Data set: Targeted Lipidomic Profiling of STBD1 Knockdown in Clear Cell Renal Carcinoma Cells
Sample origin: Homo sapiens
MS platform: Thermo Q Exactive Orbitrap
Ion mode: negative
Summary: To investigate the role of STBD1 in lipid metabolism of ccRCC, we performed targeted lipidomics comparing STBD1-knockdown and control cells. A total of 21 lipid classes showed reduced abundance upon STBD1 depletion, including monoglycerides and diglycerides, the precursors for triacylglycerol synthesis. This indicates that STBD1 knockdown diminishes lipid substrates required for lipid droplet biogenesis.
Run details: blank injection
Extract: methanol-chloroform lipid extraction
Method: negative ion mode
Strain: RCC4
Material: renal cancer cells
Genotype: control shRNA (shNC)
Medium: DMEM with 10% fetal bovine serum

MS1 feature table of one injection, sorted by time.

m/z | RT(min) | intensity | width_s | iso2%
820.548 | 10.90 | 1.0e5 | 10 | -
1010.488 | 10.90 | 8.8e4 | 10 | -
1580.086 | 10.90 | 6.8e4 | 7 | 66
285.207 | 10.90 | 4.5e4 | 277 | -
965.506 | 10.90 | 4.1e4 | 12 | -
311.223 | 10.90 | 4.1e4 | 21 | -
1074.465 | 10.90 | 3.9e4 | 13 | 52
844.481 | 10.90 | 3.7e4 | 11 | -
858.537 | 10.90 | 3.1e4 | 8 | -
249.168 | 10.90 | 3.0e4 | 12 | -
253.145 | 10.90 | 2.7e4 | 15 | -
203.941 | 10.90 | 2.3e4 | 51 | -
255.822 | 10.90 | 2.2e4 | 56 | -
226.966 | 10.90 | 2.2e4 | 72 | -
299.223 | 10.90 | 2.0e4 | 25 | -
209.082 | 10.90 | 1.9e4 | 21 | -
213.015 | 10.90 | 1.7e4 | 39 | -
200.940 | 10.90 | 1.5e4 | 39 | -
303.145 | 10.90 | 1.5e4 | 20 | -
942.501 | 10.93 | 1.2e5 | 10 | -
743.555 | 10.93 | 1.1e5 | 7 | -
636.557 | 10.93 | 7.6e4 | 8 | -
782.571 | 10.93 | 7.1e4 | 8 | -
842.529 | 10.93 | 6.3e4 | 8 | -
864.510 | 10.93 | 5.6e4 | 10 | -
1003.470 | 10.93 | 5.3e4 | 10 | -
828.522 | 10.93 | 5.2e4 | 10 | -
926.522 | 10.93 | 5.1e4 | 10 | -
897.519 | 10.93 | 4.7e4 | 12 | -
626.529 | 10.93 | 4.7e4 | 11 | -
994.509 | 10.93 | 4.4e4 | 10 | -
889.482 | 10.93 | 4.2e4 | 8 | -
974.534 | 10.93 | 3.7e4 | 20 | -
896.508 | 10.93 | 3.5e4 | 12 | -
201.149 | 10.93 | 3.4e4 | 11 | -
1648.072 | 10.93 | 3.0e4 | 7 | -
229.920 | 10.93 | 2.9e4 | 88 | -
1071.459 | 10.93 | 2.8e4 | 10 | -
807.553 | 10.93 | 2.5e4 | 8 | -
213.077 | 10.93 | 2.5e4 | 36 | -
